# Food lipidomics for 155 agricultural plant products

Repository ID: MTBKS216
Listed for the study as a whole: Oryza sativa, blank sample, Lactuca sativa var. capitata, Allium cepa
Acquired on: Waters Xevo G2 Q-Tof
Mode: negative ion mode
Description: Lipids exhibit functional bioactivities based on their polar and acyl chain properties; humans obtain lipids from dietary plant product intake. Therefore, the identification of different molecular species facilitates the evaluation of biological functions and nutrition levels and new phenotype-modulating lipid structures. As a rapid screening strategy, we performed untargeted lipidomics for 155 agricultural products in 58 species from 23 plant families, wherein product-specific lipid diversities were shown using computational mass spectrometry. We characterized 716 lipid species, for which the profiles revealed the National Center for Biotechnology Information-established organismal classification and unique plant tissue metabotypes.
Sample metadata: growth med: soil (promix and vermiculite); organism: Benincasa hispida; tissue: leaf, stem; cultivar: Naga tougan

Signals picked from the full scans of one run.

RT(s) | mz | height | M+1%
121 | 146.9659 | 2.1e2 | -
122 | 297.8703 | 6.1e2 | -
122 | 142.8836 | 4.4e2 | -
122 | 537.3275 | 4.1e2 | -
122 | 109.0417 | 6.7e2 | -
123 | 225.8024 | 2.9e2 | -
123 | 101.9331 | 2.4e2 | -
123 | 713.4113 | 5.9e2 | -
124 | 257.8220 | 6.2e2 | -
124 | 197.8070 | 7.2e2 | -
124 | 261.8969 | 3.5e2 | -
124 | 243.9034 | 2.9e2 | -
124 | 255.8229 | 6.4e2 | -
124 | 693.4530 | 2.3e2 | -
124 | 341.0907 | 3.6e2 | -
125 | 180.8432 | 5.5e2 | -
125 | 339.9172 | 2.2e2 | -
125 | 915.4949 | 4.2e2 | -
125 | 121.0394 | 2.0e2 | -
125 | 142.8836 | 2.0e2 | -
126 | 109.0430 | 7.2e2 | -
126 | 116.9302 | 2.3e2 | -
126 | 101.9348 | 2.3e2 | -
127 | 769.4515 | 2.0e2 | -
127 | 223.8413 | 2.0e2 | -
127 | 134.0384 | 2.0e2 | -
127 | 136.0535 | 3.0e2 | -
127 | 867.5162 | 2.8e2 | -
127 | 259.8135 | 2.1e2 | -
127 | 144.9245 | 2.1e2 | -
128 | 669.4619 | 5.4e2 | 39
128 | 101.9306 | 4.0e2 | -
128 | 148.0547 | 2.2e2 | -
128 | 721.4229 | 2.4e2 | -
129 | 564.3579 | 2.8e2 | -
129 | 225.8017 | 2.6e2 | -
129 | 160.8437 | 2.5e2 | -
129 | 299.2044 | 2.2e2 | -
129 | 195.8136 | 7.5e2 | -
129 | 137.0110 | 3.7e2 | -
129 | 107.0263 | 2.3e2 | -
129 | 563.3470 | 7.0e2 | -
129 | 851.5163 | 6.7e2 | -
129 | 857.4763 | 6.0e2 | -
129 | 199.8057 | 5.4e2 | -
129 | 769.4458 | 3.4e2 | 77
129 | 803.5026 | 2.8e2 | -
130 | 805.5183 | 6.1e2 | 68
130 | 857.4864 | 4.8e2 | 56
130 | 900.5020 | 3.9e2 | -
130 | 868.5160 | 3.5e2 | -
130 | 841.4889 | 3.3e2 | -
130 | 885.5222 | 3.1e2 | -
130 | 981.4859 | 2.1e2 | -
130 | 884.5076 | 4.9e2 | -
130 | 724.3485 | 4.0e2 | -
130 | 883.5111 | 2.9e2 | -
130 | 874.4803 | 2.6e2 | -
131 | 819.4930 | 4.7e2 | 76
131 | 121.0410 | 3.1e2 | -
131 | 602.3410 | 3.0e2 | -
132 | 494.2951 | 4.8e2 | -
132 | 136.0501 | 2.4e2 | -
132 | 671.4451 | 4.3e2 | -
133 | 678.3706 | 3.0e2 | -
133 | 134.0387 | 2.3e2 | -
134 | 180.8399 | 7.7e2 | -
134 | 299.8664 | 2.5e2 | -
134 | 142.8799 | 2.0e2 | -
134 | 297.8680 | 3.4e2 | -
135 | 322.7120 | 4.1e2 | -
135 | 257.8208 | 5.1e2 | -
135 | 341.0919 | 3.6e2 | -
135 | 222.8434 | 2.2e2 | -
135 | 144.8826 | 3.3e2 | -
136 | 255.8250 | 6.9e2 | -
136 | 261.8906 | 5.7e2 | -
136 | 320.7212 | 2.0e2 | -
136 | 669.4647 | 4.2e2 | -
137 | 695.4660 | 2.0e2 | -
137 | 134.0350 | 4.4e2 | -
137 | 160.8422 | 4.3e2 | -
137 | 101.9345 | 2.7e2 | -
137 | 159.9771 | 2.1e2 | -
137 | 837.5086 | 2.0e2 | -
138 | 162.8388 | 3.9e2 | -
138 | 243.9018 | 3.0e2 | -
138 | 660.4306 | 3.2e2 | -
139 | 297.8696 | 2.7e2 | -
139 | 660.4201 | 2.1e2 | -
139 | 671.4763 | 2.5e2 | -
139 | 201.8042 | 2.0e2 | -
139 | 320.7171 | 3.6e2 | -
139 | 160.8456 | 2.4e2 | -
139 | 200.8589 | 3.3e2 | -
140 | 155.8642 | 2.1e2 | -
140 | 115.9207 | 2.1e2 | -
140 | 123.0567 | 3.6e2 | -
140 | 670.4610 | 3.0e2 | -
141 | 261.8958 | 4.6e2 | -
141 | 259.8202 | 2.8e2 | -
141 | 743.4169 | 5.6e2 | -
141 | 299.8724 | 2.7e2 | -
141 | 245.8945 | 2.2e2 | -
141 | 243.8995 | 2.6e2 | -
141 | 669.4549 | 5.0e2 | -
141 | 745.4144 | 2.1e2 | -
141 | 134.8952 | 2.0e2 | -
142 | 142.8847 | 2.3e2 | -
142 | 200.8575 | 3.1e2 | -
143 | 257.8211 | 6.4e2 | -
143 | 223.8384 | 2.8e2 | -
144 | 610.3779 | 3.6e2 | -
144 | 341.0863 | 2.0e2 | -
144 | 638.3711 | 5.5e2 | -
144 | 655.3682 | 4.6e2 | -
144 | 693.4588 | 4.1e2 | 50
144 | 406.1558 | 3.0e2 | -
145 | 423.1434 | 5.3e2 | -
145 | 322.7177 | 3.6e2 | -
145 | 398.1154 | 3.6e2 | -
145 | 136.0570 | 2.0e2 | -
145 | 691.4290 | 3.5e2 | -
145 | 101.9351 | 3.3e2 | -
146 | 144.9226 | 3.9e2 | -
146 | 877.6357 | 3.5e2 | -
146 | 107.0257 | 2.9e2 | -
146 | 225.7940 | 2.8e2 | -
146 | 144.8800 | 3.8e2 | -
146 | 799.4904 | 3.3e2 | -
147 | 263.7762 | 2.0e2 | -
147 | 662.4111 | 3.4e2 | 66
148 | 789.4698 | 4.5e2 | -
148 | 637.3987 | 3.6e2 | -
148 | 180.8413 | 6.5e2 | -
148 | 671.4794 | 3.2e2 | -
149 | 663.4374 | 4.4e2 | -
149 | 610.3829 | 2.9e2 | -
149 | 225.8000 | 2.2e2 | -
149 | 669.4428 | 4.1e2 | -
149 | 863.4834 | 3.5e2 | -
149 | 259.8208 | 2.9e2 | -
150 | 255.8204 | 5.1e2 | -
150 | 847.4976 | 4.0e2 | -
150 | 320.7186 | 2.9e2 | -
150 | 695.4636 | 2.3e2 | -
150 | 223.8418 | 2.1e2 | -
150 | 693.4513 | 2.9e2 | -
150 | 148.0509 | 2.4e2 | -
150 | 341.0835 | 2.0e2 | -
151 | 760.2498 | 3.6e2 | -
151 | 761.2727 | 2.4e2 | -
151 | 297.8723 | 2.0e2 | -
151 | 762.2527 | 5.7e2 | 34
151 | 134.0342 | 3.1e2 | -
151 | 159.9776 | 2.1e2 | -
152 | 142.8804 | 3.1e2 | -
152 | 1156.0027 | 6.0e2 | -
152 | 144.9217 | 3.2e2 | -
152 | 142.0401 | 2.3e2 | -
152 | 653.4342 | 3.2e2 | -
152 | 160.8419 | 2.1e2 | -
152 | 805.5176 | 2.0e2 | -
153 | 693.4415 | 4.7e2 | -
153 | 1156.6626 | 3.8e2 | -
153 | 821.5153 | 3.1e2 | -
153 | 1157.0076 | 2.6e2 | -
153 | 637.3933 | 5.6e2 | -
153 | 761.2778 | 4.5e2 | -
153 | 107.0219 | 2.3e2 | -
153 | 107.0286 | 2.0e2 | -
154 | 1156.3426 | 5.4e2 | -
154 | 180.8432 | 7.6e2 | -
154 | 652.4221 | 4.7e2 | -
154 | 662.4142 | 5.2e2 | -
154 | 123.0567 | 2.8e2 | -
154 | 744.3417 | 2.5e2 | -
154 | 638.3944 | 2.2e2 | -
154 | 669.4578 | 6.1e2 | 43
154 | 647.4286 | 4.9e2 | -
154 | 121.0414 | 2.9e2 | -
155 | 760.2585 | 4.0e2 | -
155 | 322.7118 | 2.5e2 | -
155 | 654.4392 | 2.0e2 | -
156 | 257.8184 | 5.9e2 | -
156 | 636.4014 | 5.7e2 | -
156 | 852.5067 | 2.2e2 | -
156 | 137.0159 | 2.0e2 | -
156 | 255.8237 | 7.1e2 | -
156 | 653.4271 | 4.1e2 | -
156 | 159.9761 | 2.9e2 | -
156 | 634.3923 | 2.8e2 | -
156 | 137.0084 | 2.5e2 | -
156 | 243.8999 | 2.0e2 | -
156 | 763.2525 | 2.9e2 | -
157 | 671.4726 | 6.6e2 | -
157 | 853.5181 | 2.9e2 | -
157 | 663.4217 | 2.7e2 | -
157 | 646.4150 | 4.8e2 | -
157 | 821.5057 | 3.5e2 | -
157 | 222.8386 | 2.6e2 | -
157 | 868.5110 | 5.0e2 | -
157 | 858.4833 | 3.2e2 | -
157 | 836.5401 | 2.7e2 | -
157 | 259.8200 | 2.1e2 | -
157 | 320.7178 | 2.1e2 | -
157 | 843.4965 | 3.2e2 | -
157 | 906.5312 | 2.6e2 | -
157 | 162.8380 | 2.0e2 | -
158 | 785.4784 | 3.2e2 | -
158 | 784.4913 | 4.2e2 | -
158 | 841.4941 | 4.2e2 | -
158 | 646.4270 | 2.8e2 | -
158 | 257.8225 | 3.6e2 | -
158 | 916.5615 | 6.5e2 | 89
158 | 885.5136 | 3.8e2 | -
158 | 144.8820 | 3.4e2 | -
158 | 121.0417 | 2.7e2 | -
159 | 852.5257 | 6.4e2 | -
159 | 180.8393 | 5.5e2 | -
159 | 669.4482 | 4.3e2 | -
159 | 322.7175 | 3.0e2 | -
159 | 134.0416 | 2.9e2 | -
159 | 784.4571 | 2.9e2 | -
159 | 137.0070 | 2.8e2 | -
159 | 882.5636 | 3.2e2 | -
159 | 136.0529 | 2.7e2 | -
159 | 867.5139 | 6.0e2 | -
159 | 199.8101 | 4.1e2 | -
159 | 160.8429 | 3.1e2 | -
159 | 884.5174 | 2.9e2 | -
159 | 101.9368 | 2.9e2 | -
159 | 127.0533 | 2.2e2 | -
159 | 299.2037 | 2.0e2 | -
160 | 857.4880 | 2.4e2 | -
160 | 870.5384 | 2.3e2 | -
160 | 784.4884 | 4.7e2 | -
160 | 829.5055 | 4.2e2 | -
160 | 106.0443 | 2.6e2 | -
160 | 134.0376 | 1.9e2 | -
160 | 144.9244 | 2.5e2 | -
160 | 261.7795 | 2.2e2 | -
160 | 225.7978 | 2.1e2 | -
160 | 259.8233 | 2.1e2 | -
161 | 843.5221 | 3.8e2 | -
161 | 868.5201 | 3.0e2 | -
161 | 852.5130 | 2.2e2 | -
161 | 255.8238 | 6.4e2 | -
161 | 841.5058 | 2.9e2 | -
161 | 671.4635 | 4.5e2 | -
161 | 693.4551 | 3.4e2 | -
161 | 988.5701 | 2.1e2 | -
162 | 221.8457 | 7.7e2 | -
162 | 146.9653 | 2.0e2 | -
162 | 257.8222 | 5.1e2 | -
162 | 322.7148 | 3.2e2 | -
162 | 635.3850 | 4.9e2 | -
162 | 999.6011 | 3.9e2 | -
162 | 760.2597 | 3.8e2 | -
162 | 159.9788 | 2.4e2 | -
162 | 697.4900 | 2.2e2 | -
162 | 121.0394 | 4.0e2 | -
163 | 255.8200 | 5.0e2 | -
163 | 1016.5705 | 3.5e2 | -
163 | 691.4390 | 3.4e2 | -
163 | 1071.5288 | 2.9e2 | -
163 | 1052.5697 | 2.4e2 | -
163 | 647.4244 | 2.1e2 | -
163 | 159.9830 | 2.0e2 | -
163 | 693.4446 | 4.3e2 | -
163 | 137.0131 | 2.4e2 | -
163 | 1067.5128 | 2.1e2 | -
163 | 1086.5469 | 2.0e2 | -
163 | 1006.5394 | 6.2e2 | -
163 | 1066.5712 | 5.5e2 | -
163 | 637.3826 | 4.3e2 | -
163 | 1036.5744 | 3.6e2 | -
163 | 764.2478 | 2.0e2 | -
164 | 1065.5489 | 7.4e2 | -
164 | 970.5847 | 4.2e2 | -
164 | 322.7178 | 4.2e2 | -
164 | 996.5524 | 4.0e2 | -
164 | 1085.5106 | 3.0e2 | -
164 | 1081.5725 | 2.0e2 | -
164 | 1127.5563 | 4.8e2 | -
164 | 636.4051 | 3.0e2 | -
164 | 949.5557 | 7.4e2 | 43
164 | 1049.5394 | 4.8e2 | -
164 | 121.0420 | 3.7e2 | -
164 | 1069.5092 | 2.1e2 | -
164 | 257.8154 | 5.2e2 | -
164 | 1012.5477 | 2.3e2 | -
164 | 159.9788 | 2.2e2 | -
164 | 219.9516 | 2.2e2 | -
165 | 197.8073 | 6.1e2 | -
165 | 989.5437 | 5.0e2 | 64
165 | 200.8619 | 2.9e2 | -
165 | 762.2577 | 2.2e2 | -
165 | 952.5795 | 6.6e2 | -
165 | 1066.5407 | 4.2e2 | -
165 | 1051.5732 | 3.0e2 | -
165 | 635.4037 | 2.6e2 | -
165 | 221.8448 | 5.4e2 | -
165 | 146.9677 | 1.9e2 | -
166 | 693.4491 | 3.3e2 | -
166 | 669.4495 | 3.7e2 | -
166 | 123.0584 | 2.2e2 | -
166 | 255.8220 | 3.4e2 | -
166 | 101.9342 | 2.8e2 | -
167 | 144.9244 | 2.9e2 | -
167 | 949.5472 | 2.4e2 | -
167 | 142.8844 | 2.6e2 | -
167 | 199.8065 | 5.1e2 | -
167 | 322.7108 | 3.6e2 | -
167 | 160.8437 | 2.4e2 | -
168 | 773.4637 | 6.2e2 | 55
168 | 762.4926 | 2.8e2 | -
168 | 854.5222 | 2.5e2 | -
168 | 998.5939 | 3.4e2 | -
168 | 137.0105 | 3.4e2 | -
168 | 159.9803 | 3.2e2 | -
168 | 136.0539 | 3.2e2 | -
168 | 832.5028 | 4.4e2 | 44
168 | 148.0537 | 2.5e2 | -
169 | 670.4624 | 4.9e2 | -
169 | 903.5581 | 4.4e2 | -
169 | 299.8675 | 2.1e2 | -
169 | 995.5647 | 2.0e2 | -
169 | 997.5830 | 3.0e2 | -
169 | 829.4950 | 2.4e2 | -
169 | 118.9259 | 2.0e2 | -
169 | 827.5195 | 4.4e2 | -
169 | 759.4748 | 2.6e2 | -
169 | 123.0550 | 2.4e2 | -
169 | 101.9367 | 2.3e2 | -
169 | 221.8447 | 4.8e2 | -
170 | 838.5558 | 6.5e2 | -
170 | 219.8513 | 6.0e2 | -
170 | 144.8817 | 3.2e2 | -
170 | 758.4861 | 4.2e2 | -
171 | 159.9794 | 4.8e2 | -
171 | 838.5438 | 2.8e2 | -
171 | 902.5796 | 2.7e2 | -
171 | 830.5305 | 5.1e2 | -
171 | 935.5771 | 3.2e2 | -
171 | 200.8587 | 2.2e2 | -
171 | 945.5923 | 4.9e2 | -
171 | 255.8257 | 4.8e2 | -
171 | 671.4718 | 3.6e2 | -
171 | 670.4588 | 3.5e2 | -
172 | 180.8373 | 7.2e2 | -
172 | 257.8193 | 5.6e2 | -
172 | 121.0381 | 2.8e2 | -
172 | 322.7176 | 5.0e2 | -
172 | 669.4584 | 4.8e2 | -
172 | 910.5847 | 3.7e2 | -
172 | 297.8684 | 2.5e2 | -
172 | 934.5542 | 2.3e2 | -
172 | 864.5776 | 4.2e2 | -
172 | 124.0501 | 3.4e2 | -
172 | 852.5392 | 2.4e2 | -
173 | 961.5887 | 3.5e2 | -
173 | 920.5740 | 3.3e2 | -
173 | 134.0395 | 2.7e2 | -
173 | 776.4921 | 2.0e2 | -
173 | 998.5839 | 7.0e2 | -
173 | 934.5681 | 2.8e2 | -
173 | 953.5441 | 2.3e2 | -
173 | 997.5777 | 6.6e2 | -
173 | 935.5622 | 3.1e2 | -
173 | 841.5448 | 6.1e2 | 40
173 | 144.9256 | 3.3e2 | -
173 | 255.8216 | 3.0e2 | -
173 | 911.5865 | 2.8e2 | -
174 | 928.6085 | 3.3e2 | -
174 | 954.4963 | 3.3e2 | -
174 | 136.0502 | 2.3e2 | -
175 | 199.8073 | 7.2e2 | -
175 | 822.5294 | 4.7e2 | -
175 | 775.4803 | 4.5e2 | -
176 | 1015.5772 | 3.0e2 | -
177 | 180.8414 | 6.4e2 | -
177 | 887.4882 | 3.9e2 | -
177 | 160.8374 | 3.7e2 | -
177 | 257.8237 | 3.6e2 | -
177 | 831.4977 | 3.1e2 | -
177 | 693.4518 | 2.9e2 | -
177 | 997.5881 | 5.2e2 | -
177 | 966.3569 | 2.3e2 | -
177 | 999.5815 | 2.3e2 | -
177 | 845.5183 | 2.2e2 | -
177 | 121.0411 | 2.0e2 | -
178 | 527.2902 | 6.8e2 | -
178 | 904.4984 | 5.3e2 | -
178 | 951.5097 | 3.6e2 | -
178 | 889.5378 | 3.4e2 | -
178 | 605.4165 | 2.5e2 | -
178 | 849.5145 | 2.5e2 | -
178 | 891.5387 | 2.1e2 | -
178 | 924.4598 | 4.3e2 | -
